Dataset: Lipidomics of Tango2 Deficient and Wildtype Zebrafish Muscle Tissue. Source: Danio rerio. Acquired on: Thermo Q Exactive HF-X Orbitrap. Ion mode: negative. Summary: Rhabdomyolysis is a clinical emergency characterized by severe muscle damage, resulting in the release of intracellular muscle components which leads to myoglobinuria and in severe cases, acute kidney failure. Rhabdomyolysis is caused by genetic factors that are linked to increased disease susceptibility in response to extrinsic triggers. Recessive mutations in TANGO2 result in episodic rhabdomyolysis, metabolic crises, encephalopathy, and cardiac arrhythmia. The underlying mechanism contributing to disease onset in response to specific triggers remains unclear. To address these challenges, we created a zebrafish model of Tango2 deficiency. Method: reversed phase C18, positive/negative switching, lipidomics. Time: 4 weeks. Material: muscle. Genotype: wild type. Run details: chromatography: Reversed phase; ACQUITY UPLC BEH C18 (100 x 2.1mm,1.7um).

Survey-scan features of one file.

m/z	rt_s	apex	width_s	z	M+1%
893.5207	514	3.9e6	9	1	52
830.5003	514	2.6e6	21	-	-
1659.0507	514	2.3e6	7	1	92
1685.0676	514	2.2e6	6	1	83
1626.0683	514	9.3e5	18	1	86
796.4941	515	2.7e6	10	1	59
231.9317	515	2.5e6	26	-	-
577.5210	515	1.5e6	9	-	-
675.5098	515	1.2e6	5	-	-
754.4686	515	1.0e6	17	-	-
734.4784	517	4.7e6	7	1	41
1692.0134	517	3.2e6	5	1	99
774.5111	517	2.0e6	7	1	49
1620.0106	517	1.6e6	5	1	103
829.4889	517	1.6e6	5	-	-
979.4367	517	1.3e6	5	1	86
1624.0401	517	1.2e6	8	-	-
735.5301	517	1.2e6	5	-	-
293.1792	517	6.0e5	22	-	-
902.4977	518	5.3e6	8	1	57
1717.0365	518	3.8e6	6	1	93
886.5233	518	2.7e6	8	1	49
327.2335	518	2.7e6	8	1	22
1021.4447	518	2.5e6	8	1	73
934.4350	518	2.2e6	6	1	78
745.6117	518	1.9e6	13	-	-
1600.0449	518	1.2e6	5	1	133
524.2788	518	1.2e6	5	-	-
683.0472	518	7.1e5	22	-	-
806.4961	518	6.7e5	18	-	-
1612.0427	519	4.9e6	6	1	102
537.4901	519	2.3e6	8	1	48
642.4786	519	1.7e6	8	-	-
1715.0927	519	1.5e6	5	-	-
878.5554	519	1.1e6	11	-	-
1053.6740	519	1.0e6	5	-	-
795.4975	519	8.3e5	5	-	-
1688.0745	521	4.3e6	6	1	108
806.5370	521	4.2e6	8	1	50
846.5893	521	3.9e6	9	1	48
1646.0255	521	3.4e6	5	1	104
1021.6450	521	2.1e6	5	1	56
600.4676	521	1.6e6	6	-	-
746.5143	521	1.4e6	6	-	-
1636.0580	521	1.2e6	19	-	-
886.5652	521	1.1e6	9	-	-
794.5370	521	8.2e5	15	-	-
1682.0466	521	7.8e5	8	-	-
1678.1075	522	2.6e6	6	1	120
1602.0779	522	2.5e6	6	-	-
721.4833	522	2.5e6	8	1	41
812.5814	522	2.3e6	8	1	56
1664.0751	522	2.1e6	10	1	84
841.5392	522	1.2e6	5	-	-
725.6432	522	9.1e5	21	-	-
1703.1132	522	8.9e5	6	-	-
1704.1238	523	3.5e6	5	-	-
892.5345	523	1.4e6	7	-	-
279.2330	523	9.8e5	15	-	-
1653.0998	524	2.6e6	8	-	-
218.8727	524	2.5e6	14	-	-
1637.0680	524	2.2e6	9	-	-
767.4882	524	1.8e6	6	-	-
745.4828	524	7.4e5	7	-	-
843.0634	524	5.5e5	6	-	-
832.5532	526	5.1e6	8	1	41
710.4786	526	3.8e6	9	1	45
1564.0420	526	3.1e6	8	1	93
1540.0414	526	3.0e6	8	1	90
1661.0680	526	2.4e6	14	-	-
772.5314	526	2.1e6	5	-	-
859.5702	526	1.2e6	8	-	-
1685.0659	526	9.0e5	9	-	-
1576.0440	526	7.8e5	8	1	101
908.5846	526	4.8e5	5	-	-
750.5102	527	6.1e6	6	1	46
843.5049	527	3.0e6	9	1	57
856.5537	527	2.5e6	5	-	-
795.0805	527	9.3e5	150	-	-
860.5432	528	6.1e6	8	1	61
786.5066	528	5.1e6	5	1	41
521.4948	528	1.4e6	8	1	47
828.4815	528	1.1e6	8	1	60
910.1433	528	6.4e5	10	-	-
901.5826	529	4.9e6	9	-	-
840.5575	529	3.2e6	9	-	-
890.5938	531	9.0e5	5	-	-
782.5372	532	3.2e6	8	1	36
662.4785	532	1.9e6	6	-	-
746.4815	532	8.0e5	13	-	-
722.5050	533	1.5e6	8	-	-
743.4909	534	5.6e6	6	1	49
1654.1115	534	5.4e6	10	1	85
734.4777	534	4.7e6	8	1	61
1640.0746	534	4.3e6	8	1	140
892.5766	534	4.1e6	11	1	52
593.1236	534	3.9e6	6	1	48
864.5339	534	3.7e6	8	1	40
808.5539	534	3.2e6	8	-	-
891.5534	534	2.6e6	5	-	-
780.4837	534	2.4e6	21	1	60
942.5520	534	2.3e6	8	1	58
1599.0616	534	9.6e5	10	-	-
601.4723	534	7.1e5	10	-	-
504.3105	534	6.8e5	5	-	-
431.1203	534	6.5e5	60	-	-
1680.1253	536	5.9e6	8	1	86
1711.0806	536	4.1e6	6	1	78
1549.1013	536	4.0e6	6	1	100
1566.0607	536	3.5e6	7	1	105
1552.0597	536	2.8e6	8	1	95
784.5208	536	2.2e6	5	-	-
1473.0688	536	1.7e6	5	-	-
1619.0941	536	1.6e6	9	-	-
874.0934	536	1.5e6	8	-	-
369.3377	536	1.0e6	10	-	-
1645.1044	536	8.0e5	9	1	76
630.0441	536	7.5e5	24	-	-
880.5737	537	6.2e6	7	-	-
1666.0928	537	6.0e6	6	1	97
1579.0759	537	3.0e6	9	-	-
1737.0997	537	2.9e6	7	1	119
688.4937	537	2.3e6	14	1	37
1635.0623	537	1.6e6	5	1	145
1542.0580	537	1.6e6	9	-	-
862.6075	537	1.2e6	16	-	-
686.5232	538	4.5e6	6	1	52
1617.0850	538	3.9e6	10	-	-
748.5184	538	3.9e6	10	1	41
854.5566	538	3.5e6	6	1	48
218.8645	538	3.4e6	10	-	-
588.4681	538	3.3e6	7	-	-
1661.0679	538	3.1e6	6	1	96
1687.0838	538	2.2e6	11	1	109
1540.0504	538	1.7e6	9	-	-
600.4685	538	1.6e6	13	-	-
1649.0667	538	1.2e6	10	-	-
327.0052	538	7.7e5	51	-	-
820.5517	539	5.4e6	10	1	67
1354.7884	539	2.4e6	6	1	53
828.5225	539	1.7e6	9	1	78
844.5547	539	1.6e6	5	1	48
1676.0904	539	1.2e6	6	-	-
818.5005	539	6.9e5	21	-	-
760.5292	541	2.2e6	7	1	37
828.5783	541	1.2e6	20	1	73
1731.1468	541	1.0e6	9	-	-
1742.1306	541	9.3e5	5	-	-
1673.0781	541	8.6e5	7	-	-
975.5242	541	8.2e5	5	-	-
692.4679	541	7.7e5	5	-	-
784.4953	542	1.2e6	9	-	-
1718.1277	542	9.6e5	7	-	-
728.5174	542	7.8e5	21	-	-
651.0556	542	6.7e5	12	-	-
1727.1105	542	5.7e5	5	-	-
823.5315	542	5.3e5	6	-	-
718.4841	543	1.6e6	6	-	-
635.5633	543	7.6e5	5	-	-
833.5582	543	7.3e5	6	-	-
914.5484	543	6.7e5	5	-	-
724.5308	543	5.7e5	5	-	-
784.5520	544	1.1e6	9	-	-
1730.1347	544	8.9e5	6	-	-
632.4948	546	1.6e6	6	-	-
1756.1527	546	1.1e6	5	1	112
695.4676	546	8.0e5	10	-	-
1764.1221	546	7.8e5	6	-	-
1707.1346	546	5.8e5	8	-	-
797.5160	546	5.4e5	5	-	-
880.5733	547	6.5e6	6	1	50
933.5521	547	6.2e6	6	1	58
793.5052	547	6.1e6	6	1	64
927.5951	547	2.7e6	10	1	36
756.4839	547	2.6e6	14	1	39
1175.7797	547	2.2e6	5	1	76
867.5404	547	1.9e6	10	-	-
719.5889	547	1.4e6	19	1	40
746.6117	547	1.3e6	22	-	-
1528.0479	547	1.0e6	13	-	-
804.5200	547	1.0e6	6	-	-
860.6040	547	9.3e5	9	-	-
820.5115	547	9.3e5	37	-	-
459.1521	547	6.9e5	11	-	-
1665.9653	547	5.8e5	8	-	-
1642.0934	548	6.6e6	8	-	-
1516.0430	548	4.0e6	6	1	78
1692.1171	548	1.3e6	11	1	116
886.4359	548	1.3e6	6	-	-
729.6172	549	4.8e6	24	1	54
854.4983	549	3.9e6	9	-	-
973.4445	549	2.1e6	6	-	-
1554.0650	549	1.8e6	15	1	111
327.2331	549	1.7e6	13	-	-
821.5151	549	1.5e6	11	-	-
1492.0412	549	7.9e5	6	-	-
838.0868	551	1.1e6	27	-	-
1562.0500	551	1.1e6	6	1	92
1529.0510	551	9.2e5	19	1	62
229.0094	551	7.5e5	25	-	-
293.1794	551	5.5e5	19	-	-
347.0117	551	5.4e5	15	-	-
719.4671	552	6.2e6	12	1	49
1566.0598	552	4.2e6	11	1	103
745.4814	552	4.2e6	12	1	50
709.6478	552	1.5e6	24	1	48
279.2329	552	1.2e6	9	-	-
1650.0753	552	1.1e6	17	1	130
697.4844	552	7.0e5	7	-	-
744.4995	553	5.4e6	6	-	-
721.4818	553	3.5e6	7	1	47
868.5748	553	3.3e6	6	1	45
816.5197	553	1.6e6	10	-	-
1715.1097	553	9.3e5	6	-	-
1643.1001	554	6.5e6	16	1	68
1637.0677	554	5.1e6	5	1	85
1612.0623	554	2.8e6	10	1	123
840.5763	554	2.4e6	4	-	-
1699.1382	554	2.4e6	6	-	-
892.5347	554	1.4e6	9	-	-
1676.0885	554	1.3e6	7	-	-
1626.0724	554	8.9e5	10	-	-
1622.0805	554	7.2e5	13	-	-
1580.0868	556	5.2e6	19	1	93
747.4973	556	2.6e6	10	-	-
1586.0464	556	1.8e6	7	1	111
1669.1184	556	1.7e6	14	-	-
1683.1420	556	1.2e6	12	-	-
779.5441	556	1.2e6	11	-	-
480.3102	556	1.1e6	15	-	-
579.0526	556	7.4e5	13	-	-
733.5525	557	6.4e6	7	1	47
1617.0748	557	5.4e6	6	1	103
1689.0999	557	4.7e6	9	1	110
1615.1148	557	3.6e6	5	-	-
301.2174	557	2.3e6	7	-	-
1590.0978	557	1.9e6	5	-	-
841.5374	557	1.9e6	7	-	-
883.0607	557	1.3e6	5	-	-
602.4839	557	1.2e6	6	-	-
920.1671	557	9.1e5	21	-	-
757.5526	558	5.8e6	7	-	-
1656.1250	558	5.8e6	9	1	108
697.5308	558	5.4e6	7	1	45
1592.0793	558	5.3e6	15	1	106
1712.1466	559	1.3e6	5	-	-
487.1831	559	8.5e5	25	-	-
1526.0629	559	8.3e5	7	-	-
762.5352	561	1.6e6	7	-	-
1670.1253	561	1.2e6	21	-	-
718.4839	562	6.5e6	6	1	59
866.5718	562	2.8e6	10	-	-
218.8688	562	2.6e6	19	-	-
723.4994	562	2.6e6	14	-	-
840.5435	562	2.5e6	5	-	-
435.0222	562	1.2e6	25	-	-
1589.0679	563	3.0e6	9	1	85
1650.1260	563	1.9e6	5	-	-
769.5033	563	1.6e6	9	-	-
686.4778	563	1.6e6	7	-	-
1676.1474	563	1.4e6	5	-	-
849.5671	564	6.2e6	6	-	-
1615.0851	564	5.0e6	7	1	115
741.4702	564	3.0e6	12	-	-
697.4820	564	2.5e6	9	1	65
1573.0874	564	1.5e6	7	1	86
1496.0744	564	1.5e6	5	-	-
255.2328	564	1.2e6	19	-	-
792.5140	564	1.0e6	5	-	-
277.2176	566	3.5e6	7	-	-
860.5807	566	3.0e6	7	1	70
1652.0895	566	2.7e6	5	-	-
703.5129	566	2.3e6	7	-	-
818.5354	566	2.1e6	7	-	-
1522.1166	566	2.1e6	5	1	104
733.5524	567	6.5e6	7	-	-
789.5284	567	4.2e6	6	-	-
702.5104	567	3.1e6	12	-	-
921.5524	567	3.0e6	10	1	76
868.5406	567	2.8e6	9	-	-
842.5737	567	2.6e6	10	-	-
1530.0625	567	2.1e6	15	1	75
817.5372	567	2.1e6	9	-	-
768.4902	567	1.1e6	9	-	-
830.5363	568	6.0e6	7	1	53
813.5539	568	3.7e6	4	-	-
893.5556	568	3.4e6	9	-	-
809.5187	568	3.1e6	10	-	-
892.5887	568	2.8e6	6	-	-
695.4678	568	2.7e6	14	1	47
1492.0407	569	3.7e6	10	1	101
383.3537	569	3.1e6	6	-	-
1603.0853	569	1.6e6	11	-	-
327.0050	569	8.3e5	5	-	-
784.5525	570	3.5e6	9	1	45
725.4977	570	1.9e6	6	-	-
951.5244	570	1.7e6	5	-	-
724.5300	570	1.4e6	6	-	-
706.4836	570	1.3e6	5	-	-
549.5265	572	3.3e6	7	-	-
810.5668	572	1.9e6	7	-	-
301.2173	572	1.8e6	5	-	-
1542.0573	573	6.7e6	6	1	75
806.5725	573	4.9e6	6	1	43
1677.1009	573	2.0e6	18	1	103
720.4983	573	1.8e6	14	-	-
1602.0825	573	1.5e6	7	-	-
747.4989	574	6.0e6	6	-	-
1595.1056	574	5.7e6	11	-	-
842.5357	574	4.8e6	7	-	-
1672.1410	574	3.6e6	16	-	-
1715.1130	574	3.1e6	9	1	106
1576.0769	575	2.5e6	5	1	129
1630.1154	575	1.6e6	5	-	-
1581.0902	575	1.1e6	5	-	-
1598.1107	577	2.6e6	6	-	-
1626.0813	577	1.9e6	7	1	142
920.6045	577	1.6e6	5	-	-
855.5857	577	1.5e6	7	-	-
703.5419	578	5.5e6	7	1	46
327.2332	578	5.2e6	10	-	-
763.5600	578	5.1e6	6	1	40
840.5326	578	5.0e6	6	1	54
1692.1145	578	3.7e6	11	-	-
1673.1378	578	2.2e6	11	-	-
628.4993	578	1.9e6	12	-	-
1621.1236	579	6.8e6	16	-	-
774.5113	580	6.7e6	7	1	57
694.4835	580	6.2e6	5	-	-
719.4675	580	3.3e6	11	-	-
794.5614	580	2.8e6	15	-	-
893.5687	580	2.5e6	10	-	-
778.5054	580	2.0e6	9	-	-
745.5058	582	6.5e6	5	1	66
720.4999	582	6.3e6	6	-	-
786.5123	582	6.1e6	7	-	-
895.5328	582	5.7e6	6	1	62
878.5062	582	5.2e6	6	1	71
907.5371	582	4.8e6	6	1	80
881.5186	582	4.2e6	6	-	-
1670.1337	582	3.4e6	14	1	85
813.5308	582	2.6e6	14	-	-
309.1742	582	2.5e6	6	-	-
579.5369	582	2.2e6	6	-	-
281.2486	582	2.1e6	23	-	-
277.2176	582	2.1e6	5	-	-
1646.1339	583	5.9e6	15	-	-
881.5605	583	5.7e6	5	-	-
1620.1178	583	4.9e6	15	-	-
744.4999	583	4.5e6	5	-	-
700.4945	583	2.9e6	5	-	-
716.5704	583	2.8e6	4	-	-
1696.1423	583	1.3e6	8	-	-
928.6094	584	1.4e6	5	-	-
786.5682	584	1.2e6	5	-	-
1548.1175	584	1.1e6	5	-	-
231.9318	585	4.4e6	8	-	-
840.4754	585	3.7e6	5	1	53
1614.0911	585	1.5e6	5	-	-
1654.1032	585	1.3e6	7	-	-
751.5125	586	5.1e6	7	-	-
1239.7635	586	1.3e6	5	-	-
549.5263	586	1.1e6	8	-	-
1629.0989	588	1.1e6	7	-	-
832.5535	589	5.4e6	6	1	56
1556.0892	589	3.4e6	6	1	68
860.5837	589	2.5e6	5	-	-
1507.0632	589	2.1e6	6	-	-
1673.0637	590	5.3e6	5	1	95
1568.0758	590	4.6e6	7	-	-
1700.0861	590	4.4e6	5	1	51
946.6185	590	4.4e6	7	1	66
1615.0836	590	4.0e6	5	1	82
746.5800	590	2.5e6	7	-	-
1680.1154	590	1.7e6	7	-	-
871.5927	590	1.7e6	11	-	-
949.4438	590	1.7e6	7	-	-
1638.1149	590	1.6e6	6	1	70
1664.1316	590	1.6e6	6	-	-
784.5521	590	1.4e6	16	-	-
1532.0746	591	6.6e6	8	1	107
508.4745	591	6.4e6	6	1	34
1641.0995	591	4.4e6	6	1	97
1691.1171	591	2.8e6	6	1	90
830.4987	591	2.8e6	7	-	-
809.5836	591	2.5e6	5	-	-
1717.1295	591	2.5e6	6	-	-
1482.0702	591	2.1e6	5	1	66
327.2336	592	5.7e6	10	1	29
554.4797	592	5.2e6	6	1	51
616.4993	592	4.2e6	6	-	-
1729.1296	592	2.2e6	6	1	128
759.5181	592	2.2e6	10	1	48
1647.1458	594	6.6e6	6	1	57
870.5888	594	3.4e6	10	-	-
928.6094	594	2.2e6	5	-	-
478.2945	594	1.2e6	6	-	-
1684.1584	595	5.7e6	5	1	93
1672.1569	595	5.5e6	5	1	110
1634.1371	595	4.8e6	6	1	109
